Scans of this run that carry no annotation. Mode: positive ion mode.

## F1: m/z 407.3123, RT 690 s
151.075; 0.04
319.263; 0.05
407.313; 1.00

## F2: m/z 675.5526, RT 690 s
135.118; 0.11
149.133; 0.08
161.131; 0.09
181.120; 0.09
195.139; 0.08
283.264; 0.33
284.266; 0.10
357.279; 1.00
358.282; 0.23
673.496; 0.23

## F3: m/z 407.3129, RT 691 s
151.076; 0.07
191.179; 0.04
319.253; 0.04
405.173; 0.06
405.241; 0.04
407.314; 1.00

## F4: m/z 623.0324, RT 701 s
331.952; 0.32
413.975; 0.32
415.968; 0.51
477.985; 0.45
540.003; 0.70
558.018; 0.44
589.475; 0.36
619.490; 0.35
621.504; 0.61
623.031; 1.00

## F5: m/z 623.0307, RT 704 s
287.949; 0.62
351.965; 0.64
413.977; 0.68
415.971; 0.47
455.982; 0.64
475.996; 0.72
477.987; 0.53
540.008; 0.98
620.494; 0.58
623.029; 1.00

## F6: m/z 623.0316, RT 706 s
236.234; 0.46
264.268; 0.60
351.955; 0.58
415.974; 0.50
455.990; 0.52
477.989; 0.86
540.006; 0.87
558.017; 0.86
621.504; 0.52
623.037; 1.00

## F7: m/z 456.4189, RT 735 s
121.100; 0.05
226.251; 0.07
438.415; 0.07
439.387; 0.05
453.329; 0.07
453.401; 0.07
454.338; 0.11
454.406; 0.07
454.501; 0.12
456.420; 1.00

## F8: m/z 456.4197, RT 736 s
109.067; 0.06
109.099; 0.05
135.116; 0.08
203.176; 0.08
438.413; 0.09
439.390; 0.10
454.406; 0.05
454.498; 0.10
456.421; 1.00

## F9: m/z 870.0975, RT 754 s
203.128; 0.36
261.175; 0.19
533.253; 0.74
534.255; 0.30
592.265; 0.72
593.277; 1.00
594.280; 0.35
595.284; 0.18
866.659; 0.17
870.104; 0.46

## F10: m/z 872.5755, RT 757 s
145.085; 0.08
203.127; 0.13
261.169; 0.11
533.258; 0.08
592.263; 0.13
593.276; 0.22
594.277; 0.15
870.098; 0.11
870.603; 0.09
872.575; 1.00

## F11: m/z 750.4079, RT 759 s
681.482; 0.05
693.355; 0.11
695.350; 0.06
709.378; 1.00
710.378; 0.43
710.477; 0.05
711.379; 0.53
712.384; 0.16
713.385; 0.06
748.566; 0.09

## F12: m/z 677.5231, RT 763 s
313.271; 0.06
348.257; 0.04
365.264; 0.05
435.281; 0.15
436.287; 0.05
590.477; 0.20
591.476; 0.05
617.509; 0.06
659.493; 0.05
677.517; 1.00

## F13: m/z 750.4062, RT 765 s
166.103; 0.03
631.422; 0.04
681.487; 0.06
709.380; 1.00
710.380; 0.58
711.377; 0.60
712.378; 0.18
713.382; 0.04
746.540; 0.04
747.578; 0.03

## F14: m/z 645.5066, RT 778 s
313.266; 0.05
349.238; 0.07
630.623; 0.05
642.469; 0.06
643.495; 0.11
643.559; 0.13
645.504; 1.00

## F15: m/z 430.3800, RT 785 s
136.087; 0.07
163.111; 0.12
164.082; 0.18
165.092; 1.00
166.097; 0.12
175.111; 0.07
177.090; 0.08
191.105; 0.07
205.123; 0.13
430.380; 0.82

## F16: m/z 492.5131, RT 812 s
236.231; 0.05
474.501; 0.05
492.512; 1.00

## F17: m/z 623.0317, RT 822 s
267.943; 0.27
329.961; 0.24
331.953; 0.29
393.970; 0.97
413.976; 0.35
456.001; 0.33
457.988; 0.30
477.993; 0.66
540.002; 0.77
623.030; 1.00

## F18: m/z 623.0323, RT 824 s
289.941; 0.27
331.956; 0.43
351.958; 0.36
413.972; 0.41
455.988; 0.45
475.998; 0.34
477.988; 0.42
540.008; 0.47
558.017; 0.50
623.031; 1.00

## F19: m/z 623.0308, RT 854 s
331.952; 0.27
393.970; 0.23
413.975; 0.35
415.974; 0.24
455.985; 0.37
475.990; 0.61
477.993; 0.55
540.004; 1.00
558.017; 0.44
623.029; 0.98

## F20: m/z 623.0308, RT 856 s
290.924; 0.25
351.961; 0.26
393.968; 0.57
413.976; 0.48
455.985; 0.52
475.991; 0.37
477.987; 0.68
540.005; 1.00
558.016; 0.38
623.029; 0.91

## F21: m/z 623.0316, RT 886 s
331.953; 0.23
353.952; 0.20
393.968; 0.36
413.979; 0.20
415.972; 0.26
455.987; 0.21
477.989; 0.30
540.004; 0.56
558.017; 0.40
623.031; 1.00

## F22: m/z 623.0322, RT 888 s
168.001; 0.21
245.936; 0.22
331.952; 0.34
393.970; 0.31
455.985; 0.35
475.993; 0.33
477.984; 0.37
540.006; 0.89
558.014; 0.60
623.032; 1.00

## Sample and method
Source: Homo sapiens
Instrument: maXis
Study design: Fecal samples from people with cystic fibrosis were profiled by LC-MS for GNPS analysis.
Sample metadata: clinical group: cystic fibrosis; material: feces
Study: CF Fecal study
Accession: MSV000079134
